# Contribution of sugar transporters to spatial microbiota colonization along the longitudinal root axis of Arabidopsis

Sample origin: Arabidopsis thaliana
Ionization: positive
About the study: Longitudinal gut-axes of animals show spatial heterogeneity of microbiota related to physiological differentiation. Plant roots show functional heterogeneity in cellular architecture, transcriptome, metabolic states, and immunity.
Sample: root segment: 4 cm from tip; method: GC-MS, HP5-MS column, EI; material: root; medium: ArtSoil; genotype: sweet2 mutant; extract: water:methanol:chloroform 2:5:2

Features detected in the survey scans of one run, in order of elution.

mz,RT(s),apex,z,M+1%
261.1,775,2.8e3,-,-
219.0,775,1.2e3,-,-
129.0,775,4.9e3,-,-
145.1,775,2.7e3,-,-
306.1,775,1.7e3,-,-
275.1,775,3.4e3,-,-
288.0,775,1.4e3,1,19
89.0,777,1.3e3,-,-
123.1,778,4.2e3,-,-
179.1,778,2.8e3,-,-
96.0,778,2.5e3,-,-
151.1,778,2.0e3,-,-
231.0,778,1.9e3,-,-
125.0,778,1.8e3,-,-
95.0,778,1.7e3,-,-
161.0,778,1.6e3,-,-
124.1,778,1.6e3,-,-
101.9,778,1.3e3,-,-
305.0,778,1.2e3,-,-
259.0,778,1.2e3,-,-
160.0,778,6.5e3,-,-
83.1,778,3.3e3,-,-
111.0,778,2.7e3,-,-
109.0,778,2.2e3,-,-
66.9,778,2.1e3,-,-
138.1,778,1.8e3,-,-
93.0,778,1.3e3,-,-
292.3,778,1.2e3,-,-
189.0,778,3.7e3,-,-
180.1,778,3.2e3,1,22
137.1,778,3.2e3,-,-
321.1,778,2.8e3,1,29
81.0,778,2.2e3,-,-
82.0,778,2.1e3,-,-
190.0,778,1.2e3,-,-
245.0,779,1.3e3,-,-
345.1,779,5.3e3,1,37
255.1,779,5.3e3,1,24
257.0,779,1.8e3,-,-
360.1,779,1.7e3,1,33
100.1,781,9.0e3,-,-
86.0,781,2.0e3,-,-
66.9,781,1.5e3,-,-
113.0,781,3.4e3,-,-
114.1,781,2.1e3,-,-
267.0,781,1.2e3,-,-
177.0,782,1.5e3,-,-
143.0,782,4.9e3,1,19
273.0,782,1.4e3,-,-
103.0,782,8.7e3,1,12
133.0,782,7.0e3,-,-
334.2,782,6.6e3,-,-
243.1,782,5.7e3,-,-
117.0,782,5.7e3,-,-
161.0,782,3.7e3,1,17
116.0,782,2.7e3,-,-
142.0,782,2.6e3,-,-
81.0,782,2.5e3,-,-
171.0,782,2.1e3,-,-
159.0,782,1.9e3,-,-
145.0,782,1.8e3,-,-
244.0,782,1.7e3,-,-
203.0,782,1.7e3,-,-
169.0,782,1.3e3,-,-
305.0,782,1.1e3,-,-
101.0,782,3.1e3,-,-
155.0,782,2.6e3,-,-
260.1,782,2.6e3,-,-
335.1,782,2.5e3,1,24
317.1,782,2.3e3,1,34
245.0,782,1.9e3,-,-
231.0,782,1.6e3,-,-
332.1,782,1.6e3,-,-
261.0,782,1.4e3,-,-
182.9,782,1.3e3,-,-
199.0,782,1.2e3,-,-
152.0,783,1.3e3,-,-
157.0,783,2.5e3,-,-
242.1,784,1.0e4,-,-
70.0,784,3.4e3,-,-
295.1,784,3.6e3,-,-
341.0,784,1.8e3,-,-
221.0,785,1.0e4,1,24
281.0,785,2.9e3,-,-
369.1,785,2.3e3,1,30
296.1,785,1.5e3,-,-
355.0,785,1.2e3,-,-
207.9,785,1.5e3,-,-
217.0,786,3.5e3,-,-
96.0,787,1.2e3,-,-
197.1,788,3.4e3,1,24
212.0,788,2.0e3,-,-
416.2,791,1.4e3,-,-
430.2,792,1.9e3,1,37
299.0,793,2.2e3,1,28
96.0,795,1.3e3,-,-
135.0,795,2.9e3,-,-
344.1,795,1.8e3,-,-
156.1,795,8.9e3,-,-
306.1,795,6.4e3,-,-
305.1,795,4.6e3,-,-
132.0,795,3.1e3,-,-
115.0,795,3.0e3,-,-
188.0,795,2.7e3,-,-
230.1,795,2.6e3,-,-
177.0,795,2.5e3,-,-
150.0,795,2.4e3,-,-
158.0,795,2.4e3,-,-
100.0,795,2.2e3,-,-
202.0,795,1.8e3,-,-
304.1,795,1.8e3,-,-
345.1,795,1.6e3,-,-
170.0,795,1.6e3,-,-
201.0,795,1.5e3,-,-
88.0,795,1.4e3,-,-
271.1,795,1.4e3,-,-
81.0,795,1.4e3,-,-
329.1,795,1.3e3,-,-
114.0,795,1.3e3,-,-
154.0,795,1.3e3,-,-
142.0,795,1.2e3,-,-
229.1,795,9.3e3,-,-
128.1,795,7.5e3,-,-
333.1,795,7.0e3,-,-
116.0,795,4.8e3,-,-
72.1,795,4.7e3,-,-
175.0,795,4.7e3,1,20
89.0,795,4.2e3,-,-
143.0,795,3.3e3,-,-
102.0,795,2.9e3,-,-
113.0,795,2.8e3,-,-
145.0,795,2.3e3,-,-
231.1,795,2.0e3,-,-
139.0,795,1.8e3,-,-
99.0,795,1.6e3,-,-
187.0,795,1.4e3,-,-
151.0,795,1.3e3,-,-
293.1,795,1.2e3,1,32
157.0,796,1.0e4,-,-
101.0,796,6.6e3,-,-
221.0,796,6.5e3,1,24
422.2,796,6.1e3,1,40
291.1,796,5.2e3,-,-
163.0,796,3.0e3,1,20
334.1,796,2.8e3,-,-
395.2,796,2.2e3,-,-
161.0,796,2.2e3,-,-
292.0,796,2.0e3,-,-
159.0,796,1.7e3,-,-
211.0,796,1.6e3,-,-
83.0,796,1.5e3,-,-
160.0,796,1.4e3,-,-
172.0,796,1.4e3,-,-
141.0,796,1.2e3,-,-
153.0,796,1.2e3,-,-
171.0,796,3.8e3,-,-
66.9,796,1.6e3,-,-
186.0,796,8.1e3,-,-
62.9,796,1.2e3,-,-
174.0,797,4.1e3,-,-
257.0,798,1.5e3,1,30
188.0,798,1.3e3,-,-
217.1,801,9.4e3,1,22
115.9,801,1.6e3,-,-
271.2,802,2.5e3,-,-
295.0,803,1.7e3,1,24
217.1,805,3.4e3,-,-
205.1,805,3.5e3,-,-
394.1,805,1.3e3,-,-
101.0,805,3.5e3,-,-
88.0,805,1.7e3,-,-
116.1,806,9.4e3,-,-
161.1,806,3.9e3,1,15
145.0,806,1.2e3,-,-
104.0,806,1.2e3,-,-
106.0,806,1.9e3,-,-
98.0,806,1.3e3,-,-
267.0,808,1.1e3,-,-
259.1,809,3.6e3,1,24
173.0,809,1.5e3,-,-
349.1,809,3.0e3,1,31
231.0,809,2.1e3,-,-
243.1,810,4.7e3,1,28
171.0,810,4.7e3,-,-
186.0,810,2.2e3,-,-
393.1,811,1.3e3,-,-
333.1,811,9.2e3,-,-
292.1,811,8.3e3,1,32
307.1,811,4.3e3,-,-
334.1,811,3.6e3,-,-
189.0,811,3.2e3,-,-
308.1,811,1.5e3,-,-
117.0,811,5.0e3,-,-
335.1,811,1.6e3,1,32
430.1,811,1.5e3,-,-
277.1,811,1.3e3,-,-
306.0,811,1.3e3,-,-
319.1,811,4.5e3,1,28
394.1,811,4.0e3,-,-
395.1,811,1.7e3,-,-
305.1,811,1.6e3,-,-
103.0,811,9.3e3,-,-
284.9,812,1.7e3,-,-
389.1,812,1.3e3,1,25
315.1,812,7.0e3,1,23
445.2,812,6.1e3,1,31
370.1,812,4.6e3,1,37
211.0,812,4.1e3,-,-
387.1,812,3.2e3,1,32
256.0,812,2.9e3,-,-
328.1,812,1.8e3,-,-
240.9,812,1.7e3,-,-
373.0,812,1.7e3,-,-
225.0,812,1.6e3,-,-
101.0,812,5.9e3,-,-
341.0,812,2.3e3,-,-
314.0,812,1.9e3,-,-
116.0,813,6.4e3,-,-
142.0,813,5.1e3,-,-
273.1,813,4.8e3,-,-
132.0,813,4.4e3,-,-
140.0,813,2.4e3,-,-
302.1,813,2.0e3,-,-
61.0,813,1.9e3,-,-
98.0,813,1.6e3,-,-
118.0,813,1.4e3,-,-
90.0,813,1.2e3,-,-
126.0,814,1.0e4,-,-
145.1,814,9.7e3,-,-
227.1,814,8.4e3,-,-
100.0,814,7.7e3,-,-
139.0,814,7.2e3,-,-
204.1,814,6.9e3,-,-
130.0,814,6.8e3,-,-
230.1,814,6.5e3,-,-
114.1,814,6.4e3,-,-
115.0,814,6.2e3,-,-
362.2,814,4.8e3,1,37
188.0,814,4.3e3,-,-
83.1,814,3.5e3,-,-
244.1,814,3.5e3,-,-
344.1,814,3.5e3,-,-
173.0,814,3.4e3,-,-
84.0,814,3.4e3,-,-
228.1,814,3.3e3,-,-
216.1,814,3.3e3,-,-
113.0,814,2.9e3,-,-
112.0,814,2.8e3,-,-
231.1,814,2.6e3,-,-
172.0,814,2.6e3,-,-
272.1,814,2.5e3,-,-
144.0,814,2.2e3,-,-
135.0,814,2.0e3,-,-
174.0,814,2.0e3,-,-
102.0,814,2.0e3,-,-
86.0,814,1.8e3,-,-
274.0,814,1.5e3,-,-
202.0,814,1.4e3,-,-
213.0,814,1.4e3,-,-
153.0,814,1.3e3,-,-
301.1,814,5.4e3,-,-
72.1,814,4.6e3,-,-
154.1,814,2.9e3,-,-
166.9,814,1.4e3,-,-
200.0,814,1.3e3,-,-
303.1,814,1.2e3,-,-
133.0,814,9.9e3,-,-
129.0,814,7.0e3,-,-
291.1,814,2.5e3,-,-
171.0,814,1.2e3,-,-
221.1,814,2.8e3,-,-
99.0,814,1.8e3,-,-
151.0,814,1.4e3,-,-
215.0,814,1.2e3,-,-
257.1,814,9.8e3,1,28
233.1,814,4.1e3,-,-
169.0,814,3.5e3,-,-
143.0,814,3.4e3,-,-
243.1,814,3.0e3,-,-
159.0,814,1.8e3,-,-
163.0,814,1.5e3,-,-
177.0,814,1.4e3,-,-
317.1,814,1.3e3,-,-
191.1,815,9.8e3,1,22
305.1,815,7.6e3,1,34
345.1,815,2.6e3,-,-
234.0,815,1.7e3,-,-
318.1,815,1.6e3,-,-
319.0,815,1.3e3,1,34
331.1,815,3.3e3,-,-
255.0,815,1.5e3,-,-
332.1,815,1.5e3,-,-
346.1,815,1.7e3,-,-
254.0,815,1.8e3,-,-
253.0,815,4.8e3,-,-
292.1,817,6.4e3,1,30
333.0,817,1.3e3,-,-
246.0,818,1.4e3,-,-
204.0,818,3.0e3,-,-
98.0,819,1.5e3,-,-
254.2,819,1.1e3,-,-
85.1,819,6.0e3,-,-
113.0,819,2.3e3,-,-
99.0,819,2.3e3,-,-
71.1,820,6.9e3,-,-
183.0,820,1.2e3,-,-
152.0,821,2.1e3,-,-
317.1,821,5.9e3,1,30
201.1,821,4.3e3,1,24
221.0,821,3.6e3,1,25
251.0,821,1.8e3,1,28
140.0,821,1.5e3,-,-
199.0,821,1.3e3,-,-
295.1,821,1.0e4,1,24
104.0,821,1.5e3,-,-
247.0,821,2.4e3,-,-
188.0,822,1.5e3,-,-
174.1,824,2.2e3,-,-
292.1,825,3.1e3,-,-
204.0,828,1.7e3,-,-
257.0,828,1.2e3,-,-
121.0,829,3.7e3,-,-
91.0,829,1.8e3,-,-
93.0,829,1.7e3,-,-
214.0,829,5.0e3,1,23
120.0,829,3.2e3,-,-
334.2,831,5.4e3,1,36
128.0,831,3.4e3,-,-
172.0,831,1.8e3,-,-
276.0,831,1.5e3,-,-
244.1,831,3.3e3,1,26
258.1,831,2.1e3,-,-
392.2,831,3.1e3,1,40
302.1,831,2.4e3,1,31
204.0,832,6.4e3,-,-
205.0,832,1.9e3,-,-
295.1,833,2.2e3,-,-
283.0,833,1.3e3,1,28
341.0,833,8.5e3,1,31
281.0,833,6.1e3,-,-
356.0,833,4.8e3,-,-
400.9,833,3.9e3,1,37
357.1,833,2.9e3,1,33
266.9,833,2.3e3,-,-
459.0,833,2.1e3,1,40
324.9,833,2.0e3,1,36
209.0,833,1.7e3,1,20
208.0,833,1.6e3,-,-
402.9,833,1.5e3,1,32
282.0,834,2.3e3,-,-
475.0,834,1.9e3,-,-
326.9,834,1.4e3,1,36
118.0,835,3.0e3,-,-
224.0,835,1.3e3,-,-
299.0,835,1.9e3,1,28
305.1,835,2.0e3,1,27
226.9,835,1.6e3,-,-
270.1,835,1.7e3,-,-
255.0,835,1.3e3,-,-
230.0,835,1.2e3,-,-
246.0,836,3.1e3,-,-
140.0,837,1.3e3,-,-
193.0,837,2.7e3,1,22
370.1,837,1.6e3,1,30
343.1,837,1.1e3,-,-
174.1,838,1.4e3,-,-
142.9,838,1.3e3,-,-
191.1,838,8.4e3,1,22
217.1,838,5.2e3,-,-
142.0,838,2.4e3,-,-
218.0,839,1.9e3,-,-
157.0,840,1.7e3,-,-
259.0,840,1.4e3,-,-
292.0,840,1.7e3,-,-
258.0,840,1.4e3,-,-
333.1,840,2.3e3,-,-
99.0,840,1.4e3,-,-
334.0,840,1.2e3,-,-
211.0,840,7.3e3,1,20
133.0,840,6.2e3,-,-
129.0,840,3.9e3,-,-
301.1,840,1.7e3,1,33
319.1,840,1.6e3,-,-
189.0,840,1.4e3,-,-
219.0,840,1.4e3,-,-
245.0,840,1.2e3,-,-
465.2,841,6.5e3,1,40
183.0,841,5.2e3,-,-
305.1,841,4.6e3,1,34
221.0,841,4.2e3,1,25
231.1,841,3.6e3,-,-
115.0,841,2.5e3,-,-
229.1,841,1.8e3,-,-
185.0,841,1.6e3,-,-
285.0,841,1.5e3,-,-
232.0,841,1.2e3,-,-
257.0,841,4.7e3,-,-
66.9,841,2.4e3,-,-
143.0,841,2.1e3,-,-
303.1,841,1.3e3,-,-
